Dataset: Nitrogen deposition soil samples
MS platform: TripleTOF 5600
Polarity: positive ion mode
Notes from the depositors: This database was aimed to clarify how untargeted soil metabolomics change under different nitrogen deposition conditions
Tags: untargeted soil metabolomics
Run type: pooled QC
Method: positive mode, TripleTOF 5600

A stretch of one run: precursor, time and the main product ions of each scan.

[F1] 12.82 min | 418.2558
418.2537 (0.17); 401.2314 (0.06); 401.2126 (0.40); 401.1893 (0.03); 400.3232 (0.08);
329.1619 (0.19); 201.1134 (1.00); 183.1005 (0.21); 135.0753 (0.03); 133.0637 (0.03);
129.0555 (0.37); 123.0809 (0.02); 119.0848 (0.02); 111.0434 (0.20); 109.0653 (0.03);
107.0487 (0.09); 101.0613 (0.16); 89.0670 (0.01); 83.0491 (0.08); 55.0573 (0.09);
46.0688 (0.38)

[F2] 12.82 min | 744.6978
744.6990 (0.10); 724.6248 (0.01); 724.5868 (0.03); 723.5959 (1.00); 723.5455 (0.05);
699.6285 (0.02); 685.6501 (0.06); 685.6204 (0.27); 685.5757 (0.05); 681.5866 (0.06);
668.5973 (0.02); 667.6511 (0.05); 667.6102 (1.00); 667.5358 (0.02); 663.5986 (0.04);
663.5718 (0.02); 403.3686 (0.18); 401.3508 (0.17); 395.1775 (0.01); 386.3368 (0.27);
384.3239 (0.36); 367.3018 (0.01); 355.3071 (0.02); 117.0742 (0.02); 105.0706 (0.02)

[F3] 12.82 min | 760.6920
760.6854 (0.15); 702.6090 (0.01); 701.6170 (0.65); 683.6111 (0.22); 679.5866 (0.02);
669.6233 (0.01); 666.6047 (0.01); 665.5950 (1.00); 663.5004 (0.02); 401.3507 (0.31);
386.3317 (0.02); 385.3212 (0.01); 384.3272 (0.33); 367.3010 (0.03); 355.2907 (0.03);
131.0850 (0.01)

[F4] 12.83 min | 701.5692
683.6060 (0.21); 666.5920 (0.01); 665.5932 (1.00); 401.3517 (0.40); 384.3249 (0.49);
367.2987 (0.03); 355.2977 (0.06); 131.0855 (0.03); 117.0697 (0.02); 105.0696 (0.02)

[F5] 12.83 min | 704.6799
687.6333 (0.39); 687.4800 (0.02); 686.6474 (0.03); 686.6135 (0.06); 683.5858 (0.06);
670.6304 (0.02); 669.6189 (1.00); 668.6749 (0.04); 668.6088 (0.45); 667.6044 (0.04);
666.6104 (0.05); 666.5917 (0.03); 665.5897 (0.09); 665.5703 (0.02); 641.5798 (0.05);
405.3718 (0.05); 404.3659 (0.08); 403.3587 (0.12); 402.3564 (0.10); 401.3773 (0.04);
401.3508 (0.10); 388.3481 (0.11); 387.3404 (0.20); 386.3365 (0.21); 385.3296 (0.17);
384.3246 (0.41); 367.3022 (0.03); 358.3095 (0.02); 355.3017 (0.08); 353.2914 (0.02);
257.1860 (0.02); 131.0882 (0.02); 105.0703 (0.05)

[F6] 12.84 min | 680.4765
663.6740 (0.14); 663.4866 (0.11); 663.4474 (1.00); 663.4141 (0.07); 662.6331 (0.32);
645.6230 (0.23); 645.5961 (0.03); 644.5988 (0.28); 635.6185 (0.03); 621.5847 (0.10);
607.4038 (0.54); 607.3669 (0.13); 551.3502 (0.24); 551.3203 (0.16); 495.2612 (0.56);
439.1944 (0.17); 381.3891 (0.13); 381.3698 (0.20); 355.3784 (0.08); 221.1326 (0.04);
89.0578 (0.04)

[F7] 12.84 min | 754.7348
709.6625 (0.16); 681.6492 (0.95); 681.5976 (0.04); 663.6570 (0.12); 663.6412 (0.08);
663.6210 (0.13); 645.6285 (1.00); 381.3791 (0.25); 364.2807 (0.04); 335.1204 (0.06);
114.1293 (0.03); 74.0972 (0.08)

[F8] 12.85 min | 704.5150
687.6265 (0.34); 686.6230 (0.18); 669.6196 (1.00); 668.6105 (0.75); 667.5945 (0.04);
666.6139 (0.07); 651.5823 (0.07); 641.5811 (0.03); 405.3705 (0.06); 404.3692 (0.15);
403.3615 (0.22); 402.3591 (0.19); 401.3524 (0.10); 388.3520 (0.14); 387.3450 (0.30);
386.3336 (0.34); 385.3281 (0.25); 384.3268 (0.09); 356.2986 (0.03); 105.0699 (0.04)

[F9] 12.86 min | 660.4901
643.6139 (1.00); 643.4712 (0.80); 642.5770 (0.80); 575.2735 (0.50); 359.3194 (0.20);
177.1293 (0.14); 177.1156 (0.10); 163.0771 (0.20); 133.0837 (0.61); 133.0666 (0.18);
106.0733 (0.05); 71.0863 (0.09)

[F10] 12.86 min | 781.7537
740.5766 (0.08); 723.5976 (1.00); 682.6734 (0.49); 682.6406 (0.15); 681.6612 (0.15);
664.6656 (0.22); 646.6669 (0.09); 646.6402 (0.14); 646.6218 (0.43); 646.5951 (0.09);
645.6295 (1.00); 645.5958 (0.09); 515.2098 (0.04); 381.3801 (0.76)

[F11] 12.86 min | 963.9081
963.9017 (1.00); 945.9617 (0.02); 945.9281 (0.01); 945.8837 (0.16); 927.8709 (0.01);
663.6626 (0.03); 663.6323 (0.09); 645.6261 (0.66); 627.6201 (0.01); 381.3840 (0.06);
364.3503 (0.02); 301.1631 (0.01)

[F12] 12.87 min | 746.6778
746.6741 (0.10); 702.6191 (0.01); 701.6143 (0.42); 693.6313 (0.04); 687.6464 (0.02);
687.6104 (0.01); 683.6089 (0.17); 669.6317 (0.01); 669.5962 (0.03); 666.5900 (0.03);
665.5974 (1.00); 647.5909 (0.01); 412.3549 (0.01); 401.3526 (0.29); 385.3292 (0.01);
384.3254 (0.33); 367.3029 (0.01); 355.2966 (0.02); 145.1018 (0.01)

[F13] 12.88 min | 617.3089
617.3053 (1.00); 600.4357 (0.02); 557.2543 (0.04); 427.1936 (0.09); 177.1088 (0.01);
134.0618 (0.03); 133.0874 (0.01); 89.0592 (0.02)

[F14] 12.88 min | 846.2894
846.2990 (1.00); 703.6359 (0.91); 586.4953 (0.28); 515.2130 (0.09); 456.1899 (0.24);
371.1571 (0.07); 295.1099 (0.39); 283.0148 (0.06); 281.0733 (0.13); 225.0320 (0.06);
221.0850 (0.51); 100.1096 (0.04)

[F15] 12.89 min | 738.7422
693.6858 (0.17); 665.6787 (0.40); 665.6512 (0.46); 665.6266 (0.21); 648.6313 (0.13);
647.6819 (0.04); 647.6438 (1.00); 395.1758 (0.21); 383.3932 (0.40); 381.3779 (0.29);
353.1507 (0.06); 195.0323 (0.07); 102.1242 (0.03); 100.1110 (0.05); 74.0979 (0.13)

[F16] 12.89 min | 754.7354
754.7421 (0.09); 709.6945 (0.09); 709.6689 (0.01); 695.6812 (0.05); 682.6572 (0.07);
681.6962 (0.08); 681.6494 (1.00); 673.6805 (0.05); 667.6615 (0.01); 665.6667 (0.01);
663.6802 (0.01); 663.6380 (0.23); 663.6126 (0.09); 647.6529 (0.07); 645.6265 (0.86);
557.2353 (0.02); 395.1620 (0.02); 381.3795 (0.26); 364.3563 (0.08); 364.2783 (0.03);
100.1167 (0.05); 74.0972 (0.08)

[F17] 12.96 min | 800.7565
702.6246 (0.02); 701.6173 (0.52); 683.6037 (0.20); 667.6165 (0.02); 666.6068 (0.02);
665.5949 (1.00); 647.6484 (0.01); 401.3500 (0.26); 384.3239 (0.26); 367.2987 (0.02);
355.2990 (0.02); 131.0868 (0.01); 100.1118 (0.05)

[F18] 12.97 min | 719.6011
702.6190 (0.52); 684.6098 (0.22); 666.5972 (1.00); 665.5925 (0.02); 402.3555 (0.19);
401.3515 (0.14); 385.3278 (0.25); 384.3259 (0.19); 368.3011 (0.01); 356.3036 (0.03);
355.2986 (0.02); 131.0852 (0.01); 105.0697 (0.01)

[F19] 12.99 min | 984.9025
967.8762 (1.00); 966.8849 (0.03); 966.8599 (0.02); 966.8292 (0.02); 949.8876 (0.05);
949.8539 (0.08); 948.8588 (0.02); 683.6052 (0.12); 667.6116 (0.10); 666.5950 (0.13);
665.5956 (0.81); 402.3546 (0.02); 401.3532 (0.21); 386.3396 (0.01); 385.3358 (0.02);
384.3268 (0.15)

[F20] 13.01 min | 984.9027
968.8794 (0.02); 967.8784 (1.00); 966.8503 (0.01); 949.8950 (0.04); 949.8579 (0.13);
948.8644 (0.01); 939.8238 (0.01); 684.6060 (0.02); 683.6082 (0.14); 667.6049 (0.07);
666.5991 (0.17); 665.5955 (0.87); 403.3676 (0.01); 402.3529 (0.02); 401.3528 (0.21);
385.3265 (0.01); 384.3268 (0.16); 367.2987 (0.01); 355.2981 (0.01)

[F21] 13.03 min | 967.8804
967.8774 (0.89); 949.8625 (0.18); 683.6046 (0.14); 667.6075 (0.08); 666.5922 (0.01);
665.5948 (1.00); 401.3517 (0.28); 386.3478 (0.02); 384.3263 (0.24); 355.2955 (0.02)

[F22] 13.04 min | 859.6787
859.6898 (0.19); 739.5697 (0.03); 724.5920 (0.04); 723.6055 (0.20); 665.6517 (0.96);
665.5698 (0.03); 647.6434 (1.00); 647.5872 (0.04); 599.5367 (0.06); 581.5498 (0.02);
497.2004 (0.03); 469.3266 (0.01); 413.1812 (0.03); 383.3979 (0.10); 381.3803 (0.06);
353.1404 (0.01); 353.1245 (0.01); 283.0103 (0.02); 195.0363 (0.31); 159.1623 (0.04);
159.1561 (0.03); 159.1133 (0.02); 158.1553 (0.12); 116.9674 (0.01); 100.1178 (0.02)

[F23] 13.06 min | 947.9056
947.9059 (1.00); 929.9515 (0.01); 929.9025 (0.11); 929.8588 (0.03); 663.6389 (0.14);
647.6397 (0.17); 646.6241 (0.02); 645.6279 (0.71); 383.4062 (0.02); 381.3802 (0.08);
364.3543 (0.03)

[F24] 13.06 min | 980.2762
980.2756 (1.00); 963.8889 (0.01); 963.2103 (0.02); 724.6136 (0.01); 723.6178 (0.04);
651.1305 (0.01); 647.6281 (0.02); 645.6474 (0.03); 503.1084 (0.20); 489.0564 (0.01);
429.0931 (0.27); 415.0365 (0.10); 401.0085 (0.01); 369.1322 (0.02); 355.0713 (0.23);
341.0559 (0.01); 341.0180 (0.11); 326.9656 (0.02); 324.9899 (0.01); 299.0645 (0.01);
295.1035 (0.04); 281.0503 (0.23); 266.9938 (0.03); 221.0847 (0.10); 207.0386 (0.02);
207.0274 (0.01); 147.0630 (0.02); 73.0489 (0.01)

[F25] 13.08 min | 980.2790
980.2789 (1.00); 977.1497 (0.01); 963.2595 (0.01); 963.2463 (0.01); 651.1418 (0.01);
577.1329 (0.01); 503.1071 (0.18); 489.0423 (0.01); 429.1308 (0.01); 429.0869 (0.24);
415.0316 (0.06); 369.1219 (0.03); 355.0700 (0.21); 341.0178 (0.09); 326.9802 (0.01);
326.9626 (0.01); 299.0724 (0.01); 295.1031 (0.02); 281.0506 (0.20); 267.0015 (0.01);
221.0832 (0.10); 207.0338 (0.03); 147.0649 (0.03)

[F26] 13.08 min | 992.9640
948.9066 (0.02); 947.9052 (1.00); 929.9258 (0.06); 929.8914 (0.03); 929.8490 (0.03);
663.6659 (0.03); 663.6354 (0.11); 647.6638 (0.02); 647.6311 (0.03); 645.6344 (0.47);
627.6234 (0.01); 381.3925 (0.04); 381.3848 (0.05); 364.3584 (0.01)

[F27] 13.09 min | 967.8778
967.8735 (0.85); 964.8441 (0.01); 949.8630 (0.20); 683.6072 (0.13); 667.6091 (0.12);
666.5912 (0.02); 665.5949 (1.00); 414.3662 (0.02); 403.3615 (0.01); 401.3531 (0.26);
386.3408 (0.02); 384.3262 (0.25); 355.2920 (0.02)

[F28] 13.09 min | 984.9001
968.8958 (0.01); 967.8746 (1.00); 966.8815 (0.03); 966.8520 (0.04); 964.8090 (0.01);
949.8707 (0.09); 949.8325 (0.01); 948.8354 (0.01); 684.5931 (0.01); 683.6064 (0.11);
667.6133 (0.10); 666.5963 (0.24); 665.5962 (0.88); 402.3531 (0.04); 401.3517 (0.22);
386.3448 (0.02); 385.3291 (0.03); 384.3270 (0.17); 355.2949 (0.01)

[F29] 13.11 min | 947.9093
947.9058 (1.00); 929.8995 (0.10); 663.6368 (0.15); 647.6551 (0.03); 647.6314 (0.04);
646.6293 (0.01); 645.6274 (0.64); 381.3840 (0.10); 364.3564 (0.03); 100.1117 (0.01)

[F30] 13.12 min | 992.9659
947.8987 (1.00); 930.8760 (0.01); 929.9426 (0.07); 929.8951 (0.12); 663.6426 (0.14);
663.6127 (0.02); 647.6449 (0.08); 645.6254 (0.65); 381.3838 (0.10); 364.3614 (0.03);
100.1136 (0.01)

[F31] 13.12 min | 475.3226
429.2884 (1.00); 416.3818 (0.16); 335.1297 (0.44); 163.0707 (0.10); 130.1216 (0.18);
105.0722 (0.08); 102.1283 (0.24)

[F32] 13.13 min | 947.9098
947.9142 (1.00); 929.9659 (0.02); 929.9018 (0.13); 929.8453 (0.01); 663.6387 (0.16);
647.6526 (0.06); 645.6298 (0.80); 381.3833 (0.13); 364.3556 (0.03); 100.1132 (0.01)

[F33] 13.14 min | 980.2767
980.2774 (1.00); 963.8605 (0.01); 963.7126 (0.01); 963.2741 (0.01); 963.2458 (0.03);
947.9174 (0.03); 929.9258 (0.01); 725.1355 (0.01); 645.6320 (0.06); 645.6040 (0.01);
503.1041 (0.19); 489.0518 (0.01); 429.0882 (0.25); 415.0400 (0.06); 400.9904 (0.01);
381.3753 (0.01); 369.1187 (0.02); 355.0688 (0.17); 341.0161 (0.09); 326.9677 (0.02);
299.0528 (0.01); 295.1031 (0.03); 281.0515 (0.18); 266.9982 (0.01); 221.0831 (0.08);
207.0323 (0.03); 147.0644 (0.03)

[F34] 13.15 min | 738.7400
738.7441 (0.06); 693.7053 (0.03); 693.6833 (0.02); 693.6529 (0.06); 680.5823 (0.06);
679.7093 (0.03); 679.6763 (0.14); 679.6411 (0.06); 679.6165 (0.02); 679.5657 (0.03);
675.6907 (0.12); 675.6520 (0.20); 666.6485 (0.03); 665.6464 (1.00); 661.6788 (0.04);
661.6603 (0.06); 661.6017 (0.04); 648.6648 (0.03); 647.6751 (0.06); 647.6406 (0.87);
643.6078 (0.04); 557.2640 (0.05); 557.2401 (0.10); 480.1628 (0.04); 411.4321 (0.07);
395.1897 (0.03); 395.1686 (0.09); 383.3987 (0.12); 381.3805 (0.14); 367.1264 (0.03);
364.3677 (0.03); 353.1332 (0.05); 321.1288 (0.04); 195.0360 (0.04); 102.1312 (0.04);
74.0980 (0.09)

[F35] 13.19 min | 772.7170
713.6620 (0.18); 713.6276 (0.34); 704.6169 (0.03); 701.6258 (0.15); 695.6753 (0.09);
695.6462 (1.00); 695.6027 (0.09); 687.6220 (0.23); 683.6179 (0.16); 667.6101 (0.56);
665.5814 (0.37); 647.6115 (0.09); 431.4115 (0.12); 431.3895 (0.02); 414.3757 (0.14);
401.3672 (0.09); 401.3502 (0.27); 384.3341 (0.07); 384.3177 (0.11); 221.0845 (0.12);
105.0649 (0.01); 102.1293 (0.01); 88.1106 (0.06); 74.0953 (0.06); 72.0817 (0.09)

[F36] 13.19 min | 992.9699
992.9809 (0.04); 948.9335 (0.04); 947.9031 (1.00); 929.9150 (0.05); 929.8703 (0.01);
724.6072 (0.01); 663.6678 (0.02); 663.6439 (0.05); 663.6249 (0.04); 647.6630 (0.05);
647.6166 (0.06); 645.6313 (0.42); 645.5715 (0.02); 381.3809 (0.05); 364.3672 (0.02)

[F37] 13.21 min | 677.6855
677.6877 (1.00); 661.4436 (0.03); 660.5839 (0.03); 642.5909 (0.06); 642.5635 (0.01);
641.5928 (0.01); 618.5926 (0.01); 411.4313 (0.23); 395.1858 (0.01); 394.4320 (0.01);
394.3999 (0.04); 393.4104 (0.01); 383.3983 (0.22); 376.3505 (0.01); 366.3686 (0.04);
360.3267 (0.01); 353.1439 (0.01); 347.2470 (0.01); 309.1955 (0.01); 163.0786 (0.01);
117.1405 (0.01); 107.0494 (0.01); 100.1146 (0.06)

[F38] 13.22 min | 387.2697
163.0746 (0.83); 145.0630 (0.26); 133.0625 (1.00); 131.0491 (0.25)

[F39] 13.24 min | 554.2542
497.1913 (0.07); 469.2578 (0.29); 395.1938 (0.05); 355.0735 (0.18); 355.0598 (0.05);
353.1468 (0.08); 327.1501 (0.06); 281.0555 (0.09); 266.9996 (0.12); 261.2047 (0.05);
255.2238 (0.07); 223.0664 (0.10); 207.0515 (0.06); 207.0342 (0.04); 195.0361 (0.09);
194.0860 (0.05); 181.0772 (0.06); 173.0914 (0.06); 165.0827 (0.06); 164.0780 (0.09);
163.0741 (0.18); 159.0814 (0.05); 148.0814 (0.05); 147.0705 (0.07); 145.0673 (0.06);
135.0781 (0.08); 134.0661 (0.04); 133.0628 (0.16); 131.0481 (0.04); 122.0952 (0.04);
122.0661 (0.07); 119.0515 (0.05); 108.0522 (0.06); 107.0505 (0.06); 80.0502 (1.00);
73.0480 (0.04)

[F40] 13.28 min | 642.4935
607.5558 (0.42); 563.4571 (1.00); 563.4285 (0.06); 557.2486 (0.85); 387.3561 (0.09);
387.3414 (0.19); 386.3347 (0.33); 383.2786 (0.09); 375.3329 (0.28); 360.3289 (0.82);
360.2968 (0.05); 358.3017 (0.18); 330.1670 (0.22); 318.3065 (0.26); 318.2769 (0.54);
255.2254 (0.35); 207.1648 (0.10); 195.0383 (0.15); 133.0641 (0.11); 105.0766 (0.07);
101.0624 (0.05); 80.0477 (0.13)
